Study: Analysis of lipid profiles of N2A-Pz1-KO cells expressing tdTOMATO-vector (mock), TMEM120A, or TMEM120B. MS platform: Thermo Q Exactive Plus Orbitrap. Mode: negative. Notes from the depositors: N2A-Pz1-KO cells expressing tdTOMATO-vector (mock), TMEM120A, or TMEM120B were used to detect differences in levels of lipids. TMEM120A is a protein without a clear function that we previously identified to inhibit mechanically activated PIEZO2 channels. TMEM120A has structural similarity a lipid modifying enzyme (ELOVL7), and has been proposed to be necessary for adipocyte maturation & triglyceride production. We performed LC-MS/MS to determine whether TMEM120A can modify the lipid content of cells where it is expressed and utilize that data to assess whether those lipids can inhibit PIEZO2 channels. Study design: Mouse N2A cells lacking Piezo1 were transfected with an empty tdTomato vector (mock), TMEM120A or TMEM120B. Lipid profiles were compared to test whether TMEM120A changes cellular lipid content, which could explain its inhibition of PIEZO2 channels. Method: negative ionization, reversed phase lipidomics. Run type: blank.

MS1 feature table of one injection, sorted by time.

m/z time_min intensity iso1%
615.929 21.66 2.6e4 -
510.289 21.66 2.4e4 -
267.160 21.66 2.2e4 -
259.909 21.66 2.1e4 -
705.922 21.67 4.5e4 32
204.925 21.67 2.7e4 -
369.301 21.67 2.3e4 -
263.994 21.68 2.7e4 -
464.015 21.68 2.0e4 -
257.004 21.69 2.6e4 -
313.192 21.69 2.3e4 -
287.150 21.69 2.1e4 -
301.166 21.69 1.9e4 -
225.075 21.70 2.4e4 -
618.998 21.70 2.3e4 -
289.902 21.70 2.0e4 -
464.850 21.71 2.7e4 -
470.219 21.71 2.7e4 -
320.842 21.71 2.1e4 -
239.096 21.71 5.3e4 -
236.971 21.71 3.4e4 -
469.203 21.71 2.6e4 -
257.176 21.71 2.0e4 -
205.037 21.72 5.3e4 -
366.033 21.72 2.3e4 -
299.149 21.72 2.3e4 -
258.984 21.73 4.2e4 -
541.338 21.73 2.6e4 -
310.972 21.73 1.9e4 -
368.006 21.74 3.7e4 -
208.011 21.74 2.3e4 -
238.994 21.74 2.3e4 -
477.198 21.74 2.1e4 -
591.053 21.74 2.0e4 -
407.060 21.75 2.7e4 -
387.004 21.75 2.5e4 -
425.912 21.75 2.3e4 -
285.950 21.75 2.3e4 -
227.129 21.75 2.2e4 -
443.200 21.75 2.1e4 -
370.928 21.75 2.0e4 -
591.978 21.76 3.6e4 -
202.940 21.77 2.5e4 -
289.993 21.77 2.4e4 -
503.206 21.77 2.3e4 -
309.205 21.77 2.2e4 -
708.896 21.77 2.1e4 -
210.038 21.77 1.9e4 -
344.991 21.77 7.5e4 -
536.994 21.77 3.6e4 -
290.985 21.77 2.9e4 -
434.865 21.77 2.5e4 -
412.343 21.77 2.1e4 -
323.220 21.78 3.9e4 -
367.029 21.78 2.8e4 -
595.542 21.78 2.6e4 -
636.010 21.78 2.6e4 -
482.258 21.78 2.4e4 -
260.981 21.78 2.4e4 -
243.036 21.78 2.3e4 -
389.270 21.79 2.2e4 -
238.988 21.79 2.1e4 -
227.093 21.79 1.9e4 -
239.096 21.80 5.6e4 -
301.010 21.80 3.2e4 -
286.928 21.80 2.3e4 -
407.284 21.80 2.1e4 -
229.181 21.80 1.9e4 -
381.009 21.81 2.2e4 -
204.000 21.82 6.0e4 -
265.039 21.82 3.3e4 -
223.134 21.82 2.9e4 -
313.239 21.82 2.7e4 -
467.303 21.82 2.6e4 -
281.982 21.82 2.0e4 -
317.867 21.82 1.9e4 -
343.998 21.83 2.3e4 -
422.207 21.83 2.2e4 -
432.013 21.83 2.0e4 -
248.080 21.84 2.7e4 -
306.972 21.84 2.6e4 -
407.020 21.84 1.9e4 -
217.029 21.84 6.2e4 -
283.155 21.84 2.3e4 -
313.192 21.84 2.1e4 -
257.240 21.85 8.5e4 -
340.987 21.85 3.5e4 -
636.010 21.85 2.5e4 -
267.160 21.85 2.3e4 -
345.092 21.85 2.1e4 -
239.096 21.86 5.3e4 -
213.015 21.86 2.3e4 -
469.203 21.86 2.2e4 -
571.991 21.86 2.1e4 -
344.128 21.87 2.9e4 -
425.364 21.87 2.1e4 -
315.181 21.87 2.0e4 -
241.070 21.87 2.0e4 -
627.912 21.88 2.4e4 -
655.943 21.88 2.1e4 -
204.940 21.89 2.5e4 -
258.931 21.89 2.3e4 -
405.925 21.89 2.3e4 -
341.129 21.89 2.0e4 -
239.129 21.90 7.0e4 -
425.276 21.90 2.8e4 -
511.972 21.90 2.3e4 -
464.851 21.90 2.3e4 -
286.202 21.90 2.1e4 -
387.004 21.90 1.9e4 -
405.104 21.90 3.3e4 -
309.205 21.90 2.2e4 -
234.976 21.91 6.1e4 -
430.946 21.91 3.5e4 -
201.077 21.91 2.4e4 -
510.289 21.91 2.3e4 -
482.298 21.91 2.3e4 -
342.128 21.91 2.1e4 -
290.985 21.91 2.0e4 -
241.108 21.92 2.7e4 -
422.990 21.92 2.7e4 -
254.221 21.92 2.4e4 -
264.042 21.92 2.3e4 -
267.160 21.92 1.9e4 -
253.145 21.94 2.7e4 -
444.973 21.95 2.5e4 -
615.929 21.95 2.3e4 -
259.119 21.95 2.2e4 -
416.022 21.95 2.0e4 -
202.940 21.95 2.0e4 -
204.027 21.96 2.4e4 -
289.902 21.96 2.0e4 -
338.937 21.97 5.9e4 -
465.016 21.97 2.1e4 -
595.542 21.97 1.9e4 -
263.994 21.97 2.0e4 -
534.019 21.98 8.0e4 -
365.237 21.98 2.9e4 -
466.848 21.98 2.0e4 -
289.998 21.99 2.0e4 -
477.198 21.99 2.0e4 -
239.096 22.00 4.6e4 -
563.258 22.00 3.5e4 -
257.176 22.00 1.9e4 -
423.915 22.01 3.8e4 -
422.937 22.01 2.5e4 -
347.042 22.01 2.2e4 -
564.959 22.01 2.0e4 -
644.960 22.01 2.0e4 -
248.080 22.03 4.6e4 -
340.934 22.03 3.9e4 -
213.015 22.03 2.2e4 -
346.045 22.03 2.1e4 -
348.154 22.03 2.0e4 -
507.000 22.03 8.6e4 -
483.152 22.03 4.8e4 -
450.009 22.03 2.7e4 -
405.224 22.03 2.1e4 -
367.953 22.04 4.3e4 -
584.272 22.04 4.1e4 -
474.978 22.04 3.6e4 -
410.982 22.04 2.8e4 -
499.163 22.04 2.5e4 -
271.020 22.05 8.2e4 -
501.242 22.05 7.2e4 -
498.171 22.05 6.1e4 -
239.129 22.05 4.0e4 -
377.086 22.05 2.9e4 -
422.990 22.05 2.5e4 -
594.064 22.05 2.1e4 -
673.983 22.05 2.1e4 -
355.998 22.05 1.9e4 -
447.960 22.06 8.3e4 -
616.023 22.06 5.5e4 -
505.134 22.06 3.3e4 -
508.998 22.06 2.9e4 -
678.040 22.06 2.6e4 -
508.004 22.06 2.6e4 -
351.941 22.06 2.2e4 -
253.145 22.06 2.1e4 -
529.962 22.07 4.9e4 -
449.956 22.07 3.2e4 -
556.982 22.07 2.7e4 -
591.053 22.07 2.2e4 -
675.065 22.08 3.8e4 -
698.027 22.08 3.7e4 -
275.040 22.08 3.6e4 -
269.088 22.08 3.4e4 -
611.966 22.08 3.4e4 -
433.944 22.08 2.9e4 -
693.971 22.08 2.5e4 -
299.006 22.09 7.6e4 -
257.240 22.09 4.6e4 -
239.129 22.09 4.4e4 -
583.245 22.09 3.5e4 -
217.042 22.09 3.5e4 -
345.282 22.09 2.8e4 -
511.183 22.09 2.2e4 -
584.947 22.09 2.1e4 -
589.004 22.09 6.5e4 -
665.248 22.09 2.7e4 -
835.015 22.09 2.2e4 -
598.288 22.09 2.1e4 -
602.007 22.09 2.1e4 -
316.979 22.09 1.9e4 -
492.985 22.10 2.8e4 -
404.105 22.10 2.6e4 -
666.950 22.10 2.3e4 -
780.031 22.10 2.1e4 -
317.251 22.10 2.0e4 -
293.982 22.11 4.8e4 -
363.985 22.11 4.6e4 -
753.013 22.11 3.9e4 -
502.943 22.11 3.1e4 -
518.032 22.11 2.7e4 -
438.001 22.11 2.4e4 -
520.004 22.11 2.0e4 -
684.012 22.11 2.0e4 -
457.988 22.12 7.4e4 -
539.991 22.12 6.6e4 -
509.050 22.12 4.3e4 -
671.007 22.12 4.1e4 -
432.966 22.12 3.4e4 -
611.277 22.12 3.2e4 -
235.041 22.12 2.6e4 -
436.030 22.12 2.1e4 -
679.955 22.12 2.0e4 -
420.941 22.13 4.4e4 -
213.014 22.13 3.4e4 -
757.070 22.13 2.6e4 -
515.947 22.13 2.2e4 -
574.988 22.13 2.0e4 -
621.995 22.14 5.9e4 -
266.963 22.14 5.6e4 -
366.033 22.14 3.7e4 -
609.995 22.14 3.2e4 -
407.020 22.14 3.0e4 -
484.137 22.14 2.8e4 -
693.282 22.14 2.8e4 -
202.940 22.14 2.6e4 -
927.047 22.14 2.5e4 -
667.020 22.14 2.0e4 -
375.985 22.15 7.4e4 -
786.003 22.15 3.5e4 -
350.963 22.15 2.9e4 -
600.036 22.15 2.7e4 -
585.017 22.15 2.7e4 -
568.976 22.15 2.3e4 -
682.041 22.15 2.3e4 -
498.957 22.15 2.0e4 -
532.048 22.16 8.2e4 -
859.061 22.16 6.5e4 -
493.353 22.16 3.4e4 -
596.972 22.16 2.9e4 -
200.973 22.16 2.7e4 -
774.997 22.16 2.5e4 -
434.312 22.16 2.3e4 -
655.036 22.16 2.2e4 -
763.042 22.16 6.6e4 32
629.022 22.16 4.8e4 -
200.998 22.16 4.7e4 -
246.039 22.16 4.5e4 -
678.977 22.16 3.6e4 -
653.029 22.16 2.8e4 -
580.960 22.16 2.7e4 -
793.031 22.16 2.7e4 -
200.961 22.16 2.5e4 -
747.253 22.16 2.0e4 -
681.037 22.17 8.5e4 -
610.988 22.17 6.7e4 -
601.152 22.17 5.0e4 -
696.056 22.17 4.1e4 -
445.988 22.17 4.0e4 -
606.008 22.17 2.9e4 -
567.027 22.17 2.4e4 -
676.981 22.18 6.4e4 -
692.993 22.18 4.5e4 -
402.134 22.18 4.4e4 -
845.045 22.18 3.8e4 -
672.991 22.18 2.8e4 -
662.963 22.18 2.8e4 -
344.979 22.18 2.6e4 -
430.341 22.18 2.6e4 -
257.240 22.18 2.3e4 -
683.157 22.18 2.3e4 -
590.989 22.18 2.2e4 -
227.054 22.19 8.4e4 -
565.137 22.19 7.2e4 -
784.032 22.19 4.6e4 -
800.019 22.19 4.5e4 -
487.978 22.19 4.3e4 -
840.990 22.19 4.3e4 -
547.019 22.19 3.9e4 -
881.006 22.19 3.5e4 -
207.046 22.19 3.5e4 -
514.969 22.19 3.4e4 -
423.112 22.19 3.2e4 -
594.038 22.19 3.1e4 -
508.985 22.19 2.5e4 -
819.044 22.19 2.3e4 -
963.010 22.19 2.3e4 -
369.998 22.20 6.9e4 -
348.029 22.20 6.7e4 -
289.050 22.20 5.8e4 -
703.999 22.20 5.2e4 -
851.017 22.20 5.1e4 -
226.058 22.20 4.7e4 -
405.975 22.20 3.3e4 -
651.984 22.20 2.9e4 -
933.019 22.20 2.7e4 -
427.019 22.20 2.6e4 -
719.017 22.20 2.6e4 -
314.979 22.20 2.4e4 -
758.985 22.21 5.0e4 -
624.966 22.21 3.9e4 -
706.970 22.21 3.9e4 -
542.962 22.21 3.4e4 -
1029.038 22.21 3.4e4 -
941.065 22.21 3.0e4 -
569.981 22.21 2.9e4 -
201.941 22.21 2.7e4 -
702.983 22.21 2.7e4 -
456.972 22.21 2.5e4 -
374.028 22.21 2.5e4 -
426.982 22.21 2.5e4 -
703.029 22.21 2.4e4 -
538.975 22.21 2.2e4 -
257.948 22.21 2.2e4 -
225.027 22.21 2.1e4 -
528.985 22.22 7.2e4 -
266.026 22.22 6.9e4 -
497.002 22.22 5.1e4 -
465.016 22.22 4.7e4 -
594.024 22.22 4.6e4 -
432.341 22.22 3.4e4 -
711.026 22.22 3.2e4 -
535.058 22.22 2.9e4 -
486.973 22.22 2.9e4 -
292.042 22.22 2.9e4 -
744.015 22.22 2.6e4 -
317.251 22.22 2.4e4 -
291.047 22.22 2.2e4 -
661.008 22.22 7.8e4 -
430.032 22.22 6.3e4 -
229.031 22.22 4.9e4 -
1043.054 22.22 4.7e4 -
825.016 22.22 4.3e4 -
778.060 22.22 4.1e4 -
252.010 22.22 3.6e4 -
257.015 22.22 2.8e4 -
882.023 22.22 2.8e4 -
733.988 22.22 2.7e4 -
213.015 22.22 2.6e4 -
219.994 22.22 2.4e4 -
531.035 22.22 2.2e4 -
223.125 22.22 2.1e4 -
947.037 22.23 7.6e4 -
855.006 22.23 6.3e4 -
512.035 22.23 5.1e4 -
799.002 22.23 4.9e4 -
343.995 22.23 4.3e4 -
460.959 22.23 4.3e4 -
371.053 22.23 3.7e4 -
204.940 22.23 3.6e4 -
527.991 22.23 3.6e4 -
302.994 22.23 3.6e4 -
1003.039 22.23 2.7e4 -
213.038 22.23 2.1e4 -
743.012 22.24 8.2e4 -
322.995 22.24 7.9e4 -
404.998 22.24 7.5e4 -
769.013 22.24 6.0e4 -
210.039 22.24 5.5e4 -
732.017 22.24 4.8e4 -
281.099 22.24 4.2e4 -
647.140 22.24 3.8e4 -
235.007 22.24 3.6e4 -
774.970 22.24 3.6e4 -
977.026 22.24 3.5e4 -
228.035 22.24 3.1e4 -
296.953 22.24 2.7e4 -
620.979 22.24 2.6e4 -
839.034 22.25 8.5e4 -
579.005 22.25 8.1e4 -
730.051 22.25 5.8e4 -
433.019 22.25 5.5e4 -
775.050 22.25 5.0e4 -
325.017 22.25 4.3e4 -
539.021 22.25 4.2e4 -
582.981 22.25 4.1e4 -
515.022 22.25 3.7e4 -
424.082 22.25 3.3e4 -
453.056 22.25 3.2e4 -
498.019 22.25 3.0e4 -
203.056 22.25 2.9e4 -
788.975 22.25 2.3e4 -
289.031 22.25 2.3e4 -
386.784 22.25 2.0e4 -
693.046 22.26 8.4e4 27
937.007 22.26 4.6e4 -
